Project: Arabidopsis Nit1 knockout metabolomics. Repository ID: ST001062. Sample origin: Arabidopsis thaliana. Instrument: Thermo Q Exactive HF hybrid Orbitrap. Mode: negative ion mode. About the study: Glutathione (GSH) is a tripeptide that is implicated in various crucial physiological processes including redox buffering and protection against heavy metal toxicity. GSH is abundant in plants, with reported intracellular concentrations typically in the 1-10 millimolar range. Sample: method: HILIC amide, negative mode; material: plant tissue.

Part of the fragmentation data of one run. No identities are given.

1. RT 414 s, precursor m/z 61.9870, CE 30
strong (>30%): 61.9870

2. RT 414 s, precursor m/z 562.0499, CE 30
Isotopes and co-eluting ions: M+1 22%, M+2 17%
strong (>30%): 478.0889 96.9589 95.9511
medium (5-30%): 414.0895 353.9910 79.9563 74.9898
weak (<5%): 134.9153

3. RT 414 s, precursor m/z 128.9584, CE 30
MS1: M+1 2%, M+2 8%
strong (>30%): 110.0196 106.4208 104.9699

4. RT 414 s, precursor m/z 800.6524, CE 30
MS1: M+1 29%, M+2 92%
strong (>30%): 128.9585
medium (5-30%): 380.8437 296.8825 212.9208

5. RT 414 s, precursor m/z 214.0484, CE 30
strong (>30%): 130.0864
medium (5-30%): 129.9619 128.9583

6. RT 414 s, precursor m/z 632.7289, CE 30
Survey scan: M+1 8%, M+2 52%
strong (>30%): 128.9585
medium (5-30%): 296.8825
weak (<5%): 212.9205

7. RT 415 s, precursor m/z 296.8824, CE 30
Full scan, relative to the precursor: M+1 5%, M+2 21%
strong (>30%): 128.9585

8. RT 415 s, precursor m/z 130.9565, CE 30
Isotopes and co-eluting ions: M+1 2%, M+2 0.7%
strong (>30%): 89.2042 73.0243 72.1857 68.1574 62.5176 55.3215

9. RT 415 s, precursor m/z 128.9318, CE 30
strong (>30%): 61.0477 51.3027

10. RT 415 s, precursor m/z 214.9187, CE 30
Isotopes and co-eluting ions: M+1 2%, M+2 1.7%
strong (>30%): 130.9562 128.9584
weak (<5%): 131.0902

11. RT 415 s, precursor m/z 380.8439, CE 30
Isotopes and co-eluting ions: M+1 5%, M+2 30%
strong (>30%): 128.9586

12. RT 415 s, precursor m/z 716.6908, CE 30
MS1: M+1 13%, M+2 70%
strong (>30%): 128.9585
medium (5-30%): 296.8825 212.9207
weak (<5%): 380.8441

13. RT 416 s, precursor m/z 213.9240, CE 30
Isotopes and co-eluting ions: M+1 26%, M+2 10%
strong (>30%): 130.0865 129.9620 128.9589

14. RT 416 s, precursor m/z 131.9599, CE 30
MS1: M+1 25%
strong (>30%): 105.3380 70.8304 67.1472 63.8104 51.7951

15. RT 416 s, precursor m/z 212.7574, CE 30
strong (>30%): 128.9586

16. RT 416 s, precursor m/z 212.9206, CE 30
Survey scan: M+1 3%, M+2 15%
strong (>30%): 128.9586

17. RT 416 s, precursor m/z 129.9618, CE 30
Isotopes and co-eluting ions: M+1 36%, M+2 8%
strong (>30%): 115.1692 108.0448 52.7587

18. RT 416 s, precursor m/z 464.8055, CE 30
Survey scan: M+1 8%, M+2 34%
strong (>30%): 128.9586

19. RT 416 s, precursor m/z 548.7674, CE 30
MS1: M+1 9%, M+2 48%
strong (>30%): 128.9586
medium (5-30%): 296.8827 212.9208

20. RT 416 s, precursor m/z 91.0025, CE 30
strong (>30%): 86.8122 84.0981 60.3144 55.5861 53.7751

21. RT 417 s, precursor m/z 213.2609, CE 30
strong (>30%): 128.9586

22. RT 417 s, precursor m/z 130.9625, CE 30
strong (>30%): 101.6200 100.5333 85.6356 70.4591

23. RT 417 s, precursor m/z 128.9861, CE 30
strong (>30%): 127.2372 123.0903 73.8458 58.8865 52.5860

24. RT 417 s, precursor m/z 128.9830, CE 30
strong (>30%): 75.3168 63.8334

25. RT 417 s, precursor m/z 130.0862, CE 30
strong (>30%): 130.0864
medium (5-30%): 104.9679 90.9323 79.8696

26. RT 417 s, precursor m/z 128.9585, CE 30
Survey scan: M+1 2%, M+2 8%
strong (>30%): 85.0389 77.3346 71.3917 55.1911 54.6969

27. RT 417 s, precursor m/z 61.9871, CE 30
strong (>30%): 61.9871

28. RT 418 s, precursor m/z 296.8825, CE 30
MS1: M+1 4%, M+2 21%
strong (>30%): 128.9586

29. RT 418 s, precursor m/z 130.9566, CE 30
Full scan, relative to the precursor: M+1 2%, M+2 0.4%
strong (>30%): 123.6181 121.2734 114.4770 106.6092 84.4469 65.7701 62.4955 51.7255

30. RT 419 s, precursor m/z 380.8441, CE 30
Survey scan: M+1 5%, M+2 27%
strong (>30%): 128.9586

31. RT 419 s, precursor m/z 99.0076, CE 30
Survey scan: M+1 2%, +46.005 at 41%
strong (>30%): 71.0128
medium (5-30%): 84.3002 76.4437 62.9739 59.8688 52.9223

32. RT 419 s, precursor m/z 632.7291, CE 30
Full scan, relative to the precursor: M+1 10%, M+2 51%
strong (>30%): 128.9586
medium (5-30%): 296.8827 212.9209

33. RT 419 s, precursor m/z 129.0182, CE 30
strong (>30%): 99.2319 88.0901 86.9981 50.8153

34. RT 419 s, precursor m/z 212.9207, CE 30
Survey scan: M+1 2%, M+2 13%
strong (>30%): 128.9584
medium (5-30%): 176.1017 149.1153 64.9690

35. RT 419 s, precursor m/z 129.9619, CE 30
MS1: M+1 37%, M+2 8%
strong (>30%): 111.6945 110.9618 86.4572 72.8725 57.6407

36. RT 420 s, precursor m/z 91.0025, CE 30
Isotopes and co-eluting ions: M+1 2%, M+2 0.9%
strong (>30%): 86.5103

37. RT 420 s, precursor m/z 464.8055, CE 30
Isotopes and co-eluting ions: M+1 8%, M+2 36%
strong (>30%): 128.9586
medium (5-30%): 212.7899 212.7636
weak (<5%): 212.9204

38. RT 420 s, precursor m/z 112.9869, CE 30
strong (>30%): 85.0284 82.1929 75.9055 61.9610

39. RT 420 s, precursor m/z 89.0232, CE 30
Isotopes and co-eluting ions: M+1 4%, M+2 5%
strong (>30%): 89.0232
medium (5-30%): 79.5599 69.6721 60.2424 59.0126

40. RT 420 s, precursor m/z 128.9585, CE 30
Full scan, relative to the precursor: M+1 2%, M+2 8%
strong (>30%): 116.4352 89.0076 76.1139 57.7411 57.0270 54.1439

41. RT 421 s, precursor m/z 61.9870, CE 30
strong (>30%): 61.9871

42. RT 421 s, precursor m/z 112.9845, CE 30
strong (>30%): 112.9877 106.4366 85.0287 83.7733 62.2825 61.2927 53.6258

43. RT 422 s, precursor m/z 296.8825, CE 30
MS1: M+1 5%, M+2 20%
strong (>30%): 128.9586

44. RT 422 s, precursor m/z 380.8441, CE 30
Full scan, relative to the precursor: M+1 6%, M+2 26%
strong (>30%): 128.9586

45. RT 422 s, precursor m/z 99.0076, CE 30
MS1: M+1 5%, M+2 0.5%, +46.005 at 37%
strong (>30%): 71.0126
medium (5-30%): 99.0079

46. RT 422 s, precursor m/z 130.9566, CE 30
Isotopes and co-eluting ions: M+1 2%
strong (>30%): 127.5604 86.8408 53.0729

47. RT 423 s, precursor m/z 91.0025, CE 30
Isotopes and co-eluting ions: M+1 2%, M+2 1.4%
strong (>30%): 53.3053

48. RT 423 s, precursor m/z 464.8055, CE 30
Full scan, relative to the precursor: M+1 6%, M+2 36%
strong (>30%): 128.9586

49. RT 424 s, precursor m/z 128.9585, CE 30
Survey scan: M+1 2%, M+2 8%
strong (>30%): 76.5830 72.5131 67.0176 57.0332

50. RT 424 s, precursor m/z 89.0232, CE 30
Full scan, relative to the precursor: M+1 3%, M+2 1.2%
strong (>30%): 89.0231 59.0126
medium (5-30%): 75.6699 71.0128 55.2460

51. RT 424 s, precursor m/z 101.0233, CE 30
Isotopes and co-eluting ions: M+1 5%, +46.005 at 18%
strong (>30%): 97.0134 55.0175

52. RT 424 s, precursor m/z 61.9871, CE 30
strong (>30%): 61.9871

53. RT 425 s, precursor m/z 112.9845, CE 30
strong (>30%): 104.6643 85.0284 76.9827 68.9946 52.4650

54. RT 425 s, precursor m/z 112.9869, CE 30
strong (>30%): 85.0285 82.8759 74.0406 72.9914 68.9947

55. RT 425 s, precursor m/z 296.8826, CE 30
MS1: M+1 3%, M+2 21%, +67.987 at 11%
strong (>30%): 128.9585
medium (5-30%): 196.0283

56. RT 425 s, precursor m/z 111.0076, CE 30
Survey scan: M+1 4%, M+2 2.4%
strong (>30%): 83.0127
medium (5-30%): 111.0079 86.5701 55.0176 50.2480

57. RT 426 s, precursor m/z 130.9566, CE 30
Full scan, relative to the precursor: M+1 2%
strong (>30%): 103.0304 79.9311

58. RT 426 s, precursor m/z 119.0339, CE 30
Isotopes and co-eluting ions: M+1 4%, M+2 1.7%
strong (>30%): 59.0125
medium (5-30%): 105.0115 71.0129 68.9566

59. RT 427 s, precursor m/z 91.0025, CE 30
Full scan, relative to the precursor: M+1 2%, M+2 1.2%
strong (>30%): 71.9352 71.5833 62.3354

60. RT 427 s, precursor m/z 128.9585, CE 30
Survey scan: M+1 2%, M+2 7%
strong (>30%): 67.0178
medium (5-30%): 68.9436 57.0335 55.9345

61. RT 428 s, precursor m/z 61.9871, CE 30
strong (>30%): 61.9870

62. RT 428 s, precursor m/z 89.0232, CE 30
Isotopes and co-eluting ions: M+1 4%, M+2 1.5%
strong (>30%): 89.0234 59.0126
medium (5-30%): 71.0127 62.4762 52.2612

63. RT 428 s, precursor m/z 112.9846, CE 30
strong (>30%): 101.9383 85.0281 72.9918 68.9946

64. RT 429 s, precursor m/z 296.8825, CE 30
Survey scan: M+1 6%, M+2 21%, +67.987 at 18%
strong (>30%): 196.0281 128.9585

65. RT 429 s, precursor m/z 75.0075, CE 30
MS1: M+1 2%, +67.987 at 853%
strong (>30%): 75.0075
medium (5-30%): 72.9918
weak (<5%): 54.7224 53.9221 50.5418

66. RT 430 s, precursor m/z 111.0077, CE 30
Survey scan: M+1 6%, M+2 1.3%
strong (>30%): 83.0127
medium (5-30%): 111.0081 74.3594 73.7044 55.0175

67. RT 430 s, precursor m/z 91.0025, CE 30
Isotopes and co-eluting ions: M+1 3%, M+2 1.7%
strong (>30%): 72.4727

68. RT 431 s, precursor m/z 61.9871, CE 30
strong (>30%): 61.9871

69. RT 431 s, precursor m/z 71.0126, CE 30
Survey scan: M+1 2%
strong (>30%): 71.0126
medium (5-30%): 53.0021
weak (<5%): 67.3533

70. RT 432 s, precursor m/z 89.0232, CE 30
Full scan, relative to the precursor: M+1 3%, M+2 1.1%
strong (>30%): 89.0231 59.0125
medium (5-30%): 74.5457 71.0125 61.6725

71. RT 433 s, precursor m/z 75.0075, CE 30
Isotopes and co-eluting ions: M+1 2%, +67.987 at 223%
strong (>30%): 75.0075
medium (5-30%): 72.9919

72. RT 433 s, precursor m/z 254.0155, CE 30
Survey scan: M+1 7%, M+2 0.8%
strong (>30%): 61.9871

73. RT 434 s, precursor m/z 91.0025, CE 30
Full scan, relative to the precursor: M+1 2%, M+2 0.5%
strong (>30%): 62.5520 60.9270 59.5860 54.8877

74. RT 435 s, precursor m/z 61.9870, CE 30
strong (>30%): 61.9871

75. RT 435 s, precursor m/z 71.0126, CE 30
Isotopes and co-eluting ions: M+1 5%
strong (>30%): 71.0126
weak (<5%): 64.7882 53.0021

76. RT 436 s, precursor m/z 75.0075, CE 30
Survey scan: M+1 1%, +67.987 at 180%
strong (>30%): 75.0075
medium (5-30%): 72.9919

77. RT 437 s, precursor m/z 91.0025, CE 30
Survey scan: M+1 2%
strong (>30%): 70.3654 65.8239 52.9135

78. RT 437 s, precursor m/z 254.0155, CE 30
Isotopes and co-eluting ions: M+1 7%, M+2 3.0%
strong (>30%): 61.9871

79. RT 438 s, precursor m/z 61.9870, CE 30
strong (>30%): 61.9871

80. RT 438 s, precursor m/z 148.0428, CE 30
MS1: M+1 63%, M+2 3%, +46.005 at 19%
strong (>30%): 105.2043 83.0237 81.3641 58.9627 56.0822

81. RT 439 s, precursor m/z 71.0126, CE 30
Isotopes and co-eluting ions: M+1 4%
strong (>30%): 71.0126
weak (<5%): 68.9970 58.1383 53.0019

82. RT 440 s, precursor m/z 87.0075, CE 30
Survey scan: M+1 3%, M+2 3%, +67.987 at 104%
strong (>30%): 87.0076
medium (5-30%): 72.9917 67.4244

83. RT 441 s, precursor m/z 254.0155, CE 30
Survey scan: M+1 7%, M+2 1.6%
strong (>30%): 61.9871

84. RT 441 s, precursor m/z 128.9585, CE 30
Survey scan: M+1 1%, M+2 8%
strong (>30%): 67.0176 57.0332
medium (5-30%): 85.0279

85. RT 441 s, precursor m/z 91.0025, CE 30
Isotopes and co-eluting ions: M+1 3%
strong (>30%): 79.5200 64.9972 55.8507 50.3821 50.3506

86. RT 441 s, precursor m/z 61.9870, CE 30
strong (>30%): 61.9870

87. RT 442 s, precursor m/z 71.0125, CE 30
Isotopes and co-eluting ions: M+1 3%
strong (>30%): 71.0126
weak (<5%): 54.7730 53.0020

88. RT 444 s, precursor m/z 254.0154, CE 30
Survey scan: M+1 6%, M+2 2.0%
strong (>30%): 61.9871

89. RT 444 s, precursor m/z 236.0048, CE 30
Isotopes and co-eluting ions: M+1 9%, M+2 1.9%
strong (>30%): 61.9871
medium (5-30%): 142.9975

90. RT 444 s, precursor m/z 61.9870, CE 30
strong (>30%): 61.9870

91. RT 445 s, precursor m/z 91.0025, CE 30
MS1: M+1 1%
strong (>30%): 51.8459
